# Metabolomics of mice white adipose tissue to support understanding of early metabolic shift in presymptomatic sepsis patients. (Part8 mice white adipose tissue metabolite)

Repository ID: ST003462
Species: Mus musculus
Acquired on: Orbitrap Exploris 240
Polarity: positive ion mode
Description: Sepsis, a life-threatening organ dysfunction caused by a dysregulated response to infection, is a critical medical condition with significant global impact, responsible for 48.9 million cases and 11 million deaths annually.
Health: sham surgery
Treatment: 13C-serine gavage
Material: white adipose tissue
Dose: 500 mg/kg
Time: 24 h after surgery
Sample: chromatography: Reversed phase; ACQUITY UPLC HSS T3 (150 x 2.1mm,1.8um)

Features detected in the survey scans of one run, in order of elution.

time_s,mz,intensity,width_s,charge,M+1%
318,346.197,4.5e5,3,-,-
318,240.102,3.1e5,3,-,-
318,443.732,1.8e5,3,-,-
318,264.873,1.4e5,26,-,-
318,333.192,1.3e5,3,-,-
319,235.111,4.4e5,3,-,-
319,229.663,2.6e5,3,-,-
320,72.081,1.1e6,3,-,-
320,488.283,3.2e5,3,-,-
320,367.150,3.0e5,3,-,-
320,239.137,2.3e5,3,-,-
320,387.235,2.1e5,3,-,-
320,361.245,1.5e5,3,-,-
320,302.196,1.0e6,3,-,-
320,192.138,9.8e5,5,1,11
320,419.002,7.4e5,3,2,58
320,419.253,7.1e5,3,-,-
320,576.306,4.7e5,3,3,91
320,323.039,3.6e5,3,-,-
320,133.050,3.2e5,2,-,-
320,450.246,2.7e5,3,-,-
320,575.971,1.6e5,3,-,-
320,565.996,1.4e5,3,-,-
321,539.326,1.2e6,3,3,104
321,836.996,8.5e5,3,2,99
321,389.251,5.4e5,3,-,-
321,359.229,4.9e5,2,-,-
321,480.283,2.8e5,3,-,-
321,445.007,2.7e5,3,-,-
321,345.225,2.7e5,3,-,-
321,301.679,2.6e5,3,-,-
321,297.108,2.4e5,3,-,-
321,543.998,1.9e5,3,3,88
321,609.041,1.7e5,3,-,-
321,602.351,1.6e5,3,-,-
321,716.998,1.4e5,3,-,-
321,163.133,1.3e5,314,-,-
321,434.730,1.3e5,3,-,-
321,545.941,1.2e5,3,-,-
322,235.658,8.9e5,2,-,-
322,368.073,8.7e5,3,-,-
322,446.016,7.5e5,3,1,14
322,215.139,5.4e5,4,1,16
322,470.308,5.2e5,3,-,-
322,292.133,4.4e5,3,-,-
322,616.290,4.2e5,2,-,-
322,112.999,4.0e5,3,-,-
322,201.123,3.4e5,3,-,-
322,69.034,3.3e5,3,-,-
322,293.113,2.9e5,3,-,-
322,311.124,2.8e5,3,-,-
322,113.002,2.7e5,3,-,-
322,171.113,2.4e5,5,-,-
322,294.689,2.0e5,3,-,-
322,86.524,1.7e5,3,-,-
322,122.096,1.4e5,7,-,-
322,696.222,1.0e5,4,-,-
322,467.998,1.0e5,3,-,-
322,567.005,5.4e5,3,3,116
322,563.006,4.0e5,3,3,78
322,577.280,3.8e5,2,-,-
322,276.108,2.8e5,8,-,-
322,389.238,2.5e5,3,-,-
322,279.134,2.0e5,3,-,-
322,496.270,2.0e5,5,2,53
322,548.332,1.8e5,3,-,-
322,397.748,1.6e5,3,-,-
322,290.171,1.5e5,3,-,-
322,285.091,1.3e5,2,-,-
322,318.166,1.2e5,3,-,-
322,322.143,1.1e5,2,-,-
323,276.180,6.1e5,3,-,-
323,303.145,5.6e5,3,-,-
323,220.146,4.4e5,3,-,-
323,416.262,3.7e5,5,-,-
323,250.144,2.7e5,7,-,-
323,624.711,2.6e5,3,3,132
323,150.055,2.4e5,3,-,-
323,101.060,2.3e5,5,-,-
323,151.061,1.7e5,2,-,-
323,442.277,1.4e5,3,-,-
324,294.181,5.3e5,3,-,-
324,375.235,4.2e5,3,-,-
324,397.172,2.2e5,3,-,-
324,459.251,1.3e5,3,-,-
324,490.764,1.2e5,3,-,-
325,474.267,3.3e5,3,-,-
325,359.265,1.4e5,3,-,-
326,407.229,1.6e5,5,-,-
326,260.160,1.1e6,3,-,-
326,354.106,9.7e5,3,-,-
326,127.050,8.5e5,3,-,-
326,359.062,7.0e5,3,-,-
326,239.043,4.3e5,3,-,-
326,437.004,3.0e5,3,-,-
326,144.065,2.7e5,3,-,-
326,467.741,2.1e5,3,-,-
326,146.081,1.4e5,26,-,-
326,533.977,1.1e5,3,3,118
327,298.115,7.3e5,3,-,-
327,167.081,4.3e5,3,-,-
327,235.111,3.6e5,3,-,-
327,416.261,3.3e5,3,-,-
327,150.128,2.3e5,5,-,-
327,309.161,1.8e5,3,-,-
327,170.081,1.6e5,3,-,-
327,318.202,1.5e5,7,-,-
328,147.047,1.3e6,3,-,-
328,104.053,1.2e6,3,-,-
328,443.280,8.4e5,3,2,49
328,274.091,5.8e5,3,-,-
328,137.065,5.6e5,3,-,-
328,430.217,4.5e5,3,2,46
328,296.116,2.4e5,3,-,-
328,116.071,2.4e5,15,-,-
328,137.059,2.0e5,3,-,-
328,378.554,1.3e5,3,-,-
328,390.187,1.2e5,3,-,-
328,451.266,1.1e5,3,-,-
328,138.128,9.1e5,4,1,10
328,465.292,6.3e5,3,2,51
328,281.113,4.8e5,3,-,-
328,288.203,4.5e5,3,-,-
328,522.651,4.0e5,3,3,77
328,144.138,3.0e5,3,-,-
328,330.185,2.0e5,3,-,-
328,100.112,1.2e5,13,-,-
328,692.263,1.1e5,3,-,-
329,806.802,6.2e5,5,-,-
329,691.831,4.7e5,3,-,-
329,807.135,4.0e5,5,-,-
329,691.545,3.7e5,4,-,-
329,691.974,3.1e5,4,-,-
329,361.198,2.1e5,3,-,-
329,386.186,1.9e5,4,-,-
329,692.117,1.9e5,3,-,-
330,252.159,7.1e5,6,1,15
330,340.198,6.2e5,3,-,-
330,691.688,5.1e5,4,-,-
330,806.634,4.4e5,4,3,126
330,239.149,2.8e5,3,-,-
330,806.468,2.0e5,5,-,-
330,691.401,1.3e5,3,-,-
330,815.621,1.2e5,5,-,-
330,419.243,4.2e5,3,-,-
330,393.225,3.7e5,2,-,-
330,968.161,3.2e5,4,-,-
330,331.234,3.2e5,3,-,-
330,967.961,2.8e5,5,-,-
330,758.108,2.5e5,3,3,80
330,758.276,2.2e5,4,-,-
330,319.114,2.0e5,3,-,-
330,310.140,1.8e5,3,-,-
330,967.759,1.6e5,5,-,-
331,582.012,7.1e5,3,3,89
331,968.362,5.6e5,3,-,-
331,219.134,4.5e5,3,-,-
331,303.166,3.7e5,3,-,-
331,370.208,3.4e5,3,-,-
331,402.271,2.5e5,3,-,-
331,274.140,2.0e5,3,-,-
331,968.561,1.7e5,3,-,-
331,291.064,1.7e5,3,-,-
331,809.470,1.6e5,4,-,-
331,362.192,1.4e5,5,-,-
331,808.970,1.3e5,4,3,194
331,203.080,1.2e5,31,-,-
331,170.160,1.2e5,3,-,-
332,274.061,1.3e6,4,1,10
332,573.306,1.3e6,3,-,-
332,156.104,1.2e6,3,-,-
332,712.237,1.2e6,3,-,-
332,347.266,9.9e5,3,-,-
332,401.185,8.5e5,3,-,-
332,137.087,8.3e5,3,-,-
332,470.146,7.7e5,3,-,-
332,126.118,7.6e5,3,-,-
332,664.172,7.3e5,3,1,20
332,175.134,6.5e5,3,-,-
332,138.093,6.3e5,2,-,-
332,734.218,6.0e5,3,-,-
332,642.268,4.8e5,3,-,-
332,664.249,4.7e5,3,-,-
332,815.397,4.4e5,3,-,-
332,665.255,4.3e5,3,-,-
332,109.092,3.3e5,3,-,-
332,136.081,3.2e5,3,-,-
332,400.178,2.5e5,3,-,-
332,113.087,2.3e5,3,-,-
332,231.134,2.3e5,3,-,-
332,343.022,2.0e5,3,-,-
332,195.112,1.8e5,3,-,-
332,110.098,1.8e5,3,-,-
332,446.183,1.7e5,3,-,-
332,909.729,1.7e5,5,-,-
332,909.930,1.7e5,4,-,-
332,403.186,1.6e5,3,-,-
332,129.128,1.4e5,3,-,-
332,258.089,1.4e5,3,-,-
332,971.163,1.3e5,4,-,-
332,485.188,1.2e6,3,-,-
332,359.240,9.9e5,3,-,-
332,81.033,9.8e5,3,-,-
332,117.055,9.5e5,3,-,-
332,281.053,9.5e5,3,-,-
332,232.154,8.5e5,3,-,-
332,221.095,6.7e5,2,-,-
332,99.044,6.4e5,3,-,-
332,295.181,5.8e5,3,-,-
332,274.213,4.7e5,3,-,-
332,696.263,2.9e5,3,-,-
332,172.124,2.8e5,3,-,-
332,567.878,2.4e5,3,2,76
332,469.138,2.3e5,3,-,-
332,69.034,1.7e5,3,-,-
332,970.962,1.4e5,3,-,-
333,360.214,9.3e5,3,2,39
333,298.137,1.7e5,3,-,-
333,209.102,7.6e5,3,-,-
333,233.150,6.6e5,2,-,-
333,408.177,5.4e5,2,-,-
333,227.139,5.1e5,3,-,-
333,171.113,4.8e5,2,-,-
333,251.106,2.7e5,3,-,-
333,276.155,2.4e5,3,-,-
333,231.084,2.1e5,3,-,-
333,163.096,2.1e5,3,-,-
333,393.135,1.8e5,3,-,-
333,301.169,1.6e5,3,-,-
333,191.091,1.3e5,3,-,-
333,134.081,1.3e5,3,-,-
333,577.310,1.2e5,5,-,-
333,501.299,1.2e5,3,-,-
334,373.281,1.3e6,3,1,20
334,149.060,1.1e6,3,-,-
334,487.257,8.8e5,3,2,38
334,266.011,7.6e5,3,-,-
334,131.049,7.5e5,3,-,-
334,421.256,5.0e5,3,-,-
334,385.085,4.3e5,2,-,-
334,103.054,3.2e5,3,-,-
334,100.076,2.8e5,13,-,-
334,389.238,2.4e5,3,-,-
334,714.237,1.8e5,4,-,-
334,317.182,1.7e5,3,-,-
334,474.303,1.4e5,3,-,-
334,167.083,1.4e5,3,-,-
334,107.049,1.4e5,3,-,-
334,331.198,1.2e5,3,-,-
335,604.331,6.2e5,3,3,73
335,349.154,5.7e5,3,-,-
335,399.193,3.1e5,3,-,-
335,453.751,2.7e5,2,-,-
335,246.145,2.7e5,4,-,-
335,453.500,2.5e5,3,-,-
335,623.338,2.3e5,3,3,90
335,304.187,2.2e5,3,-,-
335,184.170,2.0e5,3,-,-
335,584.288,2.0e5,3,-,-
335,498.247,1.8e5,3,2,58
335,247.110,1.6e5,3,-,-
335,384.772,8.0e5,3,2,48
335,389.252,6.6e5,3,1,16
335,418.753,3.8e5,2,-,-
335,373.256,3.8e5,3,-,-
335,567.660,3.7e5,3,3,79
335,352.695,3.6e5,3,-,-
335,775.647,2.9e5,3,-,-
335,775.446,2.6e5,3,-,-
335,775.847,2.4e5,3,-,-
335,361.245,2.3e5,3,-,-
335,361.208,1.9e5,3,-,-
335,524.265,1.7e5,3,-,-
335,256.850,1.6e5,3,-,-
335,519.657,1.3e5,3,-,-
335,775.247,1.1e5,4,1,65
336,417.246,3.3e5,5,-,-
336,136.112,1.6e5,6,-,-
336,776.048,1.6e5,3,-,-
336,487.293,1.4e5,2,-,-
336,431.286,1.3e5,3,-,-
336,473.263,1.2e5,3,3,111
336,402.213,1.0e5,3,-,-
337,300.217,5.7e5,3,-,-
337,221.170,5.0e5,3,-,-
337,541.759,2.5e5,3,2,54
337,288.192,2.3e5,3,-,-
337,555.307,1.9e5,4,2,58
337,430.278,1.6e5,4,-,-
337,542.330,1.4e5,3,-,-
337,434.225,1.2e5,3,-,-
338,260.160,1.1e6,3,1,10
338,372.224,2.8e5,3,2,43
338,222.149,2.5e5,4,-,-
338,242.150,2.4e5,3,-,-
338,480.258,2.2e5,3,-,-
338,282.142,1.8e5,3,-,-
338,801.654,1.5e5,5,-,-
338,451.266,1.4e5,3,-,-
338,203.139,8.8e5,3,-,-
338,801.452,2.1e5,3,-,-
338,801.251,2.0e5,4,-,-
338,283.129,1.9e5,3,-,-
338,467.348,1.8e5,3,-,-
338,517.766,1.6e5,3,-,-
338,801.050,1.6e5,3,-,-
338,264.159,1.3e5,4,-,-
338,481.783,1.2e5,3,-,-
339,275.100,2.5e5,3,-,-
339,494.766,2.1e5,3,-,-
339,136.076,2.1e5,3,-,-
339,530.264,2.0e5,5,2,63
339,290.171,2.0e5,3,-,-
339,785.847,1.4e5,3,-,-
340,785.451,7.0e5,3,-,-
340,471.259,2.6e5,3,-,-
340,359.229,1.4e5,2,-,-
340,332.182,1.3e5,3,-,-
340,942.744,1.2e5,3,-,-
340,942.142,1.0e5,4,-,-
340,286.176,5.9e5,3,-,-
340,785.285,4.2e5,4,3,117
340,673.389,4.0e5,3,-,-
340,785.787,3.9e5,4,-,-
340,331.234,2.8e5,3,-,-
340,673.246,2.8e5,3,-,-
340,220.064,2.2e5,3,-,-
340,359.213,2.1e5,3,-,-
340,319.140,2.1e5,3,-,-
340,785.119,2.0e5,5,1,65
340,942.542,1.8e5,3,-,-
340,942.342,1.8e5,4,-,-
340,619.292,1.8e5,3,3,64
340,673.676,1.7e5,4,-,-
340,673.818,1.4e5,4,-,-
340,180.102,1.4e5,6,-,-
340,246.170,1.0e5,4,-,-
340,465.743,1.0e5,3,-,-
341,217.105,1.3e6,3,1,9
341,177.112,9.2e5,3,-,-
341,398.141,8.8e5,3,1,18
341,151.096,5.6e5,4,-,-
341,107.070,4.8e5,3,-,-
341,673.532,2.7e5,3,-,-
341,127.075,2.3e5,3,-,-
341,212.149,2.2e5,3,-,-
341,401.287,1.9e5,3,-,-
341,335.183,1.6e5,3,-,-
341,355.677,1.6e5,3,-,-
341,383.229,1.4e5,4,-,-
341,501.267,1.2e5,3,-,-
341,328.169,1.1e5,3,-,-
341,233.079,1.1e5,3,-,-
342,359.240,6.3e5,3,-,-
342,520.307,2.9e5,3,3,93
342,241.215,2.7e5,3,-,-
342,292.133,2.0e5,3,-,-
342,265.645,2.0e5,3,-,-
342,241.116,1.8e5,3,-,-
342,502.271,1.7e5,3,-,-
342,389.251,1.7e5,3,-,-
342,132.102,1.7e5,7,-,-
342,274.176,1.7e5,3,-,-
342,137.046,1.3e5,14,-,-
342,787.789,1.3e5,4,3,73
342,787.622,1.3e5,4,3,87
342,201.123,1.3e5,6,-,-
342,675.910,1.2e5,3,-,-
342,450.942,1.1e5,3,-,-
342,362.192,1.1e5,4,-,-
342,437.251,6.0e5,3,1,31
342,377.146,3.1e5,3,-,-
342,494.746,3.1e5,3,-,-
342,347.680,2.2e5,3,2,45
342,627.857,1.8e5,2,2,66
342,324.155,1.7e5,3,-,-
342,345.213,1.6e5,3,-,-
343,418.907,4.4e5,3,3,63
343,430.251,1.9e5,3,3,79
343,817.405,1.6e5,3,-,-
343,644.872,1.4e5,3,-,-
343,334.197,1.2e5,3,-,-
343,720.747,1.1e5,3,3,74
344,286.182,5.3e5,3,2,27
344,306.197,4.3e5,3,-,-
344,233.149,4.2e5,3,-,-
344,532.144,2.9e5,3,-,-
344,379.234,2.3e5,2,-,-
344,409.206,1.2e5,3,-,-
344,512.264,1.0e5,3,-,-
344,321.882,6.5e5,3,3,45
344,229.118,3.1e5,3,-,-
344,72.081,2.3e5,3,-,-
344,268.127,2.3e5,3,-,-
344,340.198,1.6e5,3,-,-
344,576.302,1.2e5,3,3,97
344,228.134,1.1e5,3,-,-
344,482.320,1.1e5,3,-,-
345,357.747,2.1e5,2,-,-
345,179.091,1.3e5,3,-,-
